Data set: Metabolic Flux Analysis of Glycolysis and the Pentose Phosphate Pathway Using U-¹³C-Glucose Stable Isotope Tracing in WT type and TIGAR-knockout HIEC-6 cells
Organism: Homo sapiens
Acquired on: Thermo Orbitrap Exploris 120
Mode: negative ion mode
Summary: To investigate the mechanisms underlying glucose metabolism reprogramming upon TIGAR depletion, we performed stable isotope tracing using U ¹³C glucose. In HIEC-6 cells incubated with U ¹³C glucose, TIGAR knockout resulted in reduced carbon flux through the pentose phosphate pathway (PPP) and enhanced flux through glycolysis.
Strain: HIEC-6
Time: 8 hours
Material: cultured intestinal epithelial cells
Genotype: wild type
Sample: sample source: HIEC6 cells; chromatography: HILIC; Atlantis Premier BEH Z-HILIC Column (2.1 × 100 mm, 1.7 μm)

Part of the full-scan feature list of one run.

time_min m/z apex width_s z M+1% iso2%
4.76 314.030 6.5e5 3 1 14 15
4.76 651.178 4.6e5 2 1 43 33
4.76 274.058 4.4e5 4 1 11 32
4.76 617.240 4.3e5 2 1 25 -
4.76 380.105 4.0e5 4 1 21 -
4.76 657.198 3.8e5 2 1 27 50
4.76 623.260 3.8e5 2 1 26 -
4.76 694.275 2.9e5 2 - - -
4.76 558.215 2.9e5 3 1 42 -
4.76 493.117 2.3e5 2 - - -
4.77 238.081 6.4e5 4 - - -
4.77 159.939 6.1e5 9 - - -
4.77 537.190 4.6e5 2 - - -
4.77 155.102 3.1e5 3 - - -
4.77 478.077 2.3e5 2 - - -
4.77 356.017 2.0e5 4 - - -
4.77 199.085 1.9e5 2 - - -
4.77 497.044 1.8e5 4 - - -
4.77 548.178 1.8e5 3 - - -
4.77 332.040 1.3e6 5 1 11 39
4.77 214.049 2.6e5 2 - - -
4.77 299.105 2.1e5 3 - - -
4.77 302.080 1.8e5 4 - - -
4.78 570.255 1.1e6 2 1 10 -
4.78 437.023 1.6e5 4 - - -
4.78 136.892 7.3e5 5 - - -
4.78 389.126 3.4e5 2 - - -
4.79 238.913 2.1e5 16 - - -
4.79 117.929 1.5e6 2 - - -
4.79 176.895 6.6e5 2 - - -
4.80 236.953 9.4e5 2 - - -
4.80 136.892 7.9e5 3 - - -
4.80 196.903 4.3e5 24 - - -
4.80 469.029 3.0e5 14 - - -
4.81 176.895 6.9e5 1 - - -
4.81 135.895 2.8e5 6 - - -
4.81 209.060 1.7e6 1 - - -
4.81 201.025 1.0e6 1 - - -
4.81 280.104 5.8e5 3 1 12 22
4.81 177.903 2.7e5 14 - - -
4.82 117.929 1.7e6 3 - - -
4.82 114.934 8.0e5 5 - - -
4.82 118.927 4.4e5 2 - - -
4.83 159.939 4.9e5 1 - - -
4.83 114.949 4.8e5 5 - - -
4.83 74.025 2.3e5 3 - - -
4.83 242.115 1.7e5 2 - - -
4.83 311.045 1.7e6 2 1 9 39
4.83 338.064 1.4e6 2 1 9 5
4.83 275.068 8.8e5 3 1 8 5
4.83 170.057 4.9e5 9 - - -
4.83 82.954 2.4e5 1 - - -
4.83 507.180 1.9e5 2 - - -
4.83 267.019 1.7e5 2 - - -
4.83 191.050 1.7e5 2 - - -
4.83 369.027 1.7e5 2 - - -
4.84 208.052 5.6e5 2 - - -
4.84 499.096 3.3e5 3 1 15 -
4.84 417.093 2.1e5 2 - - -
4.84 452.028 1.9e5 2 - - -
4.84 291.063 1.7e5 3 - - -
4.84 136.892 7.0e5 1 - - -
4.84 201.071 6.8e5 3 - - -
4.84 168.989 3.0e5 2 - - -
4.84 581.099 2.8e5 3 1 24 -
4.85 136.892 9.6e5 2 - - -
4.86 114.934 7.4e5 2 - - -
4.86 236.953 1.1e6 15 1 5 -
4.86 192.911 9.6e5 17 - - -
4.87 118.927 4.7e5 5 - - -
4.87 203.023 1.7e5 4 - - -
4.87 118.970 1.7e5 6 - - -
4.87 176.895 8.1e5 5 - - -
4.88 387.026 4.7e5 16 1 15 -
4.88 563.986 1.6e5 15 - - -
4.88 410.987 1.6e5 11 1 16 -
4.88 160.936 2.7e5 2 - - -
4.89 238.969 2.4e5 39 - - -
4.89 562.988 1.7e5 15 - - -
4.90 480.985 4.0e5 15 - - -
4.91 481.983 5.7e5 15 - - -
4.91 135.895 3.7e5 7 - - -
4.91 235.979 2.3e5 26 - - -
4.92 398.982 2.4e5 16 - - -
4.92 201.025 1.2e6 7 - - -
4.92 193.065 3.0e5 1 - - -
4.94 193.065 3.0e5 2 - - -
4.95 176.895 6.4e5 3 - - -
4.95 292.080 4.8e5 2 - - -
4.95 168.989 3.2e5 12 - - -
4.95 168.025 2.1e5 2 - - -
4.96 216.854 8.1e5 12 - - -
4.96 217.003 4.9e5 49 - - -
4.96 118.927 3.7e5 4 - - -
4.96 159.939 2.3e5 6 - - -
4.96 203.023 1.9e5 6 - - -
4.96 235.980 2.0e5 1 - - -
4.97 136.892 1.3e6 2 - - -
4.98 201.026 1.4e6 5 - - -
4.98 190.986 2.9e5 25 - - -
4.99 116.972 5.1e5 15 - - -
5.00 216.854 8.0e5 2 - - -
5.00 203.023 2.4e5 2 - - -
5.00 316.979 2.1e5 15 - - -
5.00 118.970 1.6e5 4 - - -
5.02 203.023 2.0e5 1 - - -
5.02 216.854 8.3e5 3 - - -
5.02 117.929 1.5e6 2 - - -
5.02 176.895 7.9e5 5 - - -
5.02 191.984 7.4e5 35 - - -
5.02 304.979 4.4e5 23 - - -
5.02 132.900 2.9e5 11 - - -
5.03 136.892 1.5e6 3 - - -
5.03 314.930 1.7e5 4 1 23 -
5.03 201.025 1.4e6 1 - - -
5.04 152.996 5.1e5 1 - - -
5.04 266.909 2.5e5 3 - - -
5.04 460.058 2.0e5 3 1 19 -
5.04 284.920 3.4e5 3 - - -
5.04 533.090 2.6e5 2 - - -
5.04 170.057 2.3e5 3 - - -
5.04 216.099 1.9e5 2 - - -
5.05 451.086 1.4e6 2 1 13 3
5.05 140.012 1.0e6 2 - - -
5.05 568.205 1.0e6 2 1 8 4
5.05 296.052 1.0e6 3 1 8 -
5.05 217.059 7.3e5 2 - - -
5.05 299.026 6.9e5 2 1 8 -
5.05 78.959 4.9e5 3 - - -
5.05 314.974 3.6e5 2 1 24 23
5.05 330.987 3.1e5 3 1 10 -
5.05 272.007 2.4e5 2 - - -
5.05 378.055 2.4e5 3 - - -
5.05 311.979 2.2e5 2 - - -
5.05 615.093 2.2e5 2 1 18 -
5.05 351.971 2.1e5 3 - - -
5.05 542.061 2.1e5 2 - - -
5.05 556.165 2.0e5 2 1 27 -
5.05 352.969 2.0e5 3 - - -
5.05 688.125 1.8e5 2 - - -
5.05 201.071 1.2e6 3 - - -
5.05 329.989 1.9e5 2 1 17 41
5.05 759.244 1.9e5 1 - - -
5.05 277.953 1.8e5 2 - - -
5.06 135.895 6.8e5 11 1 7 -
5.06 176.895 6.6e5 1 - - -
5.06 159.939 2.5e5 7 - - -
5.06 118.927 4.2e5 4 - - -
5.06 177.903 2.6e5 5 - - -
5.06 203.023 2.2e5 4 - - -
5.06 273.883 1.8e5 16 - - -
5.07 136.892 1.6e6 3 - - -
5.07 117.929 1.5e6 6 - - -
5.07 237.953 1.7e5 17 - - -
5.08 167.997 4.5e5 3 - - -
5.08 283.938 2.0e5 4 - - -
5.09 114.934 7.2e5 2 - - -
5.09 118.927 3.6e5 2 - - -
5.09 203.023 2.2e5 2 - - -
5.10 235.979 2.2e5 1 1 24 -
5.12 136.892 1.4e6 3 - - -
5.12 481.983 4.9e5 13 1 9 -
5.12 235.979 2.1e5 2 - - -
5.13 118.927 3.3e5 2 - - -
5.13 203.023 2.5e5 2 - - -
5.14 136.892 1.4e6 1 - - -
5.14 176.895 4.7e5 1 - - -
5.15 177.903 1.9e5 9 - - -
5.16 235.979 2.2e5 10 - - -
5.16 136.892 1.5e6 2 - - -
5.17 201.025 1.7e6 7 - - -
5.18 236.971 1.5e6 33 - - -
5.18 117.929 1.3e6 4 - - -
5.18 135.895 5.7e5 5 - - -
5.18 203.023 2.8e5 4 - - -
5.18 225.055 1.9e5 2 - - -
5.19 269.081 1.1e6 3 1 9 6
5.19 106.981 2.4e5 2 - - -
5.20 176.895 5.2e5 2 - - -
5.20 118.927 3.4e5 1 - - -
5.20 346.056 2.0e5 3 1 16 -
5.20 118.918 8.3e5 1 - - -
5.20 98.949 5.2e5 1 - - -
5.20 82.954 2.7e5 1 - - -
5.20 192.911 7.1e5 4 - - -
5.20 100.946 1.7e5 1 - - -
5.21 136.892 1.7e6 3 - - -
5.22 176.895 5.6e5 2 - - -
5.22 78.959 3.0e5 4 - - -
5.22 99.045 2.9e5 2 1 15 16
5.22 201.025 1.8e6 3 - - -
5.22 216.854 1.2e6 14 - - -
5.22 161.046 8.6e5 3 1 7 22
5.22 260.971 1.8e5 2 - - -
5.23 211.929 2.8e5 13 - - -
5.23 664.118 2.6e5 3 1 28 -
5.23 203.023 3.0e5 5 1 9 -
5.24 117.929 1.3e6 1 - - -
5.24 176.895 5.3e5 2 - - -
5.24 118.927 3.6e5 4 - - -
5.24 132.900 2.9e5 10 - - -
5.24 283.029 2.3e5 13 1 9 -
5.25 136.892 1.7e6 2 - - -
5.25 177.903 1.7e5 1 - - -
5.27 192.911 7.8e5 5 - - -
5.27 132.900 2.7e5 1 - - -
5.27 117.929 1.4e6 4 - - -
5.27 168.989 3.4e5 22 - - -
5.28 176.895 5.8e5 5 - - -
5.28 159.939 2.4e5 12 1 8 -
5.28 318.077 1.7e5 5 - - -
5.28 136.892 1.5e6 1 - - -
5.28 177.903 2.2e5 3 - - -
5.28 644.039 1.8e5 2 1 24 -
5.29 562.036 4.3e5 2 1 15 -
5.29 684.084 3.1e5 3 1 26 -
5.29 567.053 1.7e5 2 - - -
5.29 545.071 1.8e6 3 1 10 3
5.29 662.102 1.7e6 3 1 22 7
5.29 667.119 6.3e5 3 1 18 -
5.30 168.028 6.3e5 1 - - -
5.30 130.042 3.5e5 1 - - -
5.30 115.921 3.3e5 2 - - -
5.30 150.059 4.3e5 1 - - -
5.30 250.031 3.4e5 2 - - -
5.30 134.047 2.5e5 4 - - -
5.30 238.940 2.0e5 1 - - -
5.30 403.556 1.7e5 3 - - -
5.31 99.926 1.7e6 1 - - -
5.31 129.039 6.8e5 1 - - -
5.31 98.939 6.4e5 1 - - -
5.31 151.063 3.9e5 1 - - -
5.31 186.977 3.7e5 1 - - -
5.31 104.062 3.3e5 1 - - -
5.31 853.119 2.3e5 1 - - -
5.31 201.981 8.3e5 1 - - -
5.31 231.099 5.3e5 2 - - -
5.31 831.138 3.2e5 2 1 30 -
5.31 314.119 2.7e5 2 - - -
5.32 163.966 4.8e5 2 - - -
5.32 244.974 3.6e5 3 - - -
5.32 563.015 3.1e5 2 1 43 -
5.32 132.923 2.4e5 3 - - -
5.32 181.976 1.5e6 3 1 9 24
5.32 98.939 1.4e6 2 - - -
5.32 349.019 1.3e6 2 1 10 35
5.32 243.976 1.2e6 3 - - -
5.32 84.939 1.1e6 2 - - -
5.32 246.971 1.1e6 2 - - -
5.32 98.025 1.0e6 2 1 9 21
5.32 131.045 7.9e5 2 - - -
5.32 102.932 7.5e5 3 - - -
5.32 351.026 5.4e5 2 1 17 37
5.32 193.026 5.2e5 1 1 20 -
5.32 138.949 4.4e5 3 - - -
5.32 540.036 3.9e5 2 - - -
5.32 137.965 3.8e5 2 - - -
5.32 121.970 3.0e5 2 - - -
5.32 528.080 3.0e5 3 1 24 28
5.32 140.981 2.8e5 2 - - -
5.32 133.052 2.8e5 2 - - -
5.32 264.991 2.7e5 3 - - -
5.32 543.040 2.7e5 2 - - -
5.32 198.958 2.6e5 2 - - -
5.32 542.042 2.6e5 2 - - -
5.32 562.018 2.3e5 2 - - -
5.32 152.002 2.1e5 2 - - -
5.32 231.974 2.0e5 2 - - -
5.32 382.121 2.0e5 3 - - -
5.32 97.931 1.9e5 2 - - -
5.32 170.057 1.9e5 3 - - -
5.32 274.950 1.9e5 2 - - -
5.32 298.130 1.8e5 3 - - -
5.32 506.085 1.8e5 2 - - -
5.32 199.986 1.8e5 3 - - -
5.32 137.986 1.8e5 2 - - -
5.32 113.926 1.7e5 3 - - -
5.32 85.939 1.7e5 2 - - -
5.32 196.895 1.7e5 2 - - -
5.32 331.055 1.7e5 2 - - -
5.32 141.988 1.7e5 2 - - -
5.32 550.062 1.7e5 3 - - -
5.32 85.029 1.6e5 2 - - -
5.32 199.966 1.6e5 2 - - -
5.33 337.063 1.8e6 3 1 20 5
5.33 350.016 1.4e6 2 1 9 -
5.33 191.020 1.3e6 2 - - -
5.33 201.981 1.3e6 2 1 10 21
5.33 203.087 1.2e6 3 - - -
5.33 262.985 1.0e6 3 - - -
5.33 104.063 1.0e6 2 - - -
5.33 359.045 9.8e5 3 1 12 -
5.33 261.987 9.5e5 3 1 11 38
5.33 166.960 9.0e5 3 1 17 25
5.33 151.063 8.3e5 2 - - -
5.33 339.070 8.1e5 2 1 29 22
5.33 86.954 8.0e5 3 - - -
5.33 352.023 7.9e5 2 1 18 21
5.33 371.001 7.4e5 3 - - -
5.33 187.984 7.2e5 2 - - -
5.33 319.094 6.2e5 2 1 28 15
5.33 132.049 5.8e5 2 - - -
5.33 140.984 5.7e5 3 - - -
5.33 195.051 5.7e5 3 - - -
5.33 105.066 5.0e5 2 - - -
5.33 116.921 5.0e5 2 - - -
5.33 228.961 4.9e5 2 1 13 21
5.33 225.981 4.5e5 2 - - -
5.33 71.014 4.2e5 2 - - -
5.33 541.033 4.2e5 2 1 37 -
5.33 168.970 4.1e5 2 - - -
5.33 373.008 3.8e5 2 1 21 44
5.33 209.950 3.8e5 2 - - -
5.33 249.985 3.7e5 2 - - -
5.33 103.949 3.2e5 2 - - -
5.33 147.043 3.0e5 2 - - -
5.33 225.966 2.9e5 2 - - -
5.33 211.028 2.7e5 2 - - -
5.33 565.022 2.7e5 2 - - -
5.33 169.974 2.7e5 2 - - -
5.33 248.978 2.7e5 2 - - -
5.33 530.086 2.5e5 2 - - -
5.33 133.014 2.5e5 3 - - -
5.33 83.931 2.1e5 2 - - -
5.33 187.976 2.1e5 2 - - -
5.33 178.844 2.1e5 3 - - -
5.33 156.960 2.0e5 3 - - -
5.33 331.008 2.0e5 1 - - -
5.33 574.972 1.8e5 2 1 59 -
5.33 744.007 1.7e5 2 - - -
5.33 745.006 1.7e5 2 - - -
5.33 106.069 1.6e5 2 - - -
5.33 216.961 1.6e5 2 - - -
5.33 202.079 1.8e6 3 1 13 -
5.33 168.028 1.5e6 3 1 10 22
5.33 215.961 1.1e6 3 1 9 25
5.33 371.998 8.5e5 3 - - -
5.33 111.009 8.2e5 2 - - -
5.33 372.963 6.3e5 2 1 12 -
5.33 218.067 5.2e5 2 - - -
5.33 374.005 3.8e5 2 - - -
5.33 361.052 3.8e5 3 1 32 -
5.33 372.996 2.9e5 2 - - -
5.33 323.949 2.8e5 2 - - -
5.33 228.945 2.6e5 3 - - -
5.33 203.056 2.4e5 2 - - -
5.33 309.040 2.3e5 2 - - -
5.33 337.050 2.3e5 3 - - -
5.33 180.842 2.2e5 3 - - -
5.33 321.002 2.0e5 2 - - -
5.34 221.077 2.9e5 2 - - -
5.34 129.019 1.9e5 3 - - -
5.34 173.009 5.4e5 2 - - -
5.34 239.077 4.4e5 2 - - -
5.34 218.942 3.9e5 5 - - -
5.34 317.992 2.6e5 2 - - -
5.34 339.002 1.9e5 2 - - -
5.34 307.115 1.8e5 3 - - -
5.34 430.002 1.8e5 2 - - -
5.34 115.004 2.7e5 4 - - -
5.34 120.032 2.5e5 25 - - -
5.35 88.040 7.9e5 3 - - -
5.35 301.065 4.2e5 2 - - -
5.35 203.023 2.7e5 5 - - -
5.35 143.976 2.6e5 2 - - -
5.35 125.965 2.4e5 2 - - -
5.35 336.001 1.7e5 2 - - -
5.35 357.983 1.7e5 2 - - -
5.36 136.892 1.7e6 1 - - -
5.36 134.037 3.5e5 1 - - -
5.36 158.939 1.4e6 3 - - -
5.36 248.969 1.1e6 4 1 10 18
5.36 316.890 4.6e5 3 1 29 -
5.36 426.162 2.2e5 2 1 22 -
5.37 176.895 9.8e5 2 - - -
5.37 247.971 5.8e5 4 1 11 45
5.37 238.913 4.5e5 4 - - -
5.37 225.099 2.5e5 3 - - -
5.37 272.883 1.2e6 15 - - -
5.37 236.953 8.2e5 3 - - -
5.37 114.934 7.6e5 4 - - -
5.37 118.927 4.7e5 2 - - -
5.37 273.883 2.7e5 15 - - -
5.38 192.911 1.1e6 12 - - -
5.38 132.900 3.2e5 6 - - -
5.38 177.903 3.1e5 3 - - -
5.38 176.895 9.1e5 2 - - -
5.39 117.929 1.7e6 4 - - -
5.39 135.895 6.9e5 6 - - -
5.39 118.918 4.4e5 1 - - -
5.39 203.023 3.0e5 2 - - -
5.39 82.954 1.8e5 1 - - -
5.40 146.046 7.0e5 2 - - -
5.40 196.903 4.7e5 12 - - -
5.40 118.927 4.1e5 3 - - -
5.41 236.953 6.8e5 9 - - -
5.42 136.892 1.7e6 2 - - -
5.42 132.900 3.5e5 7 - - -
5.42 202.026 2.9e5 31 - - -
5.42 158.939 1.1e6 2 1 2 -
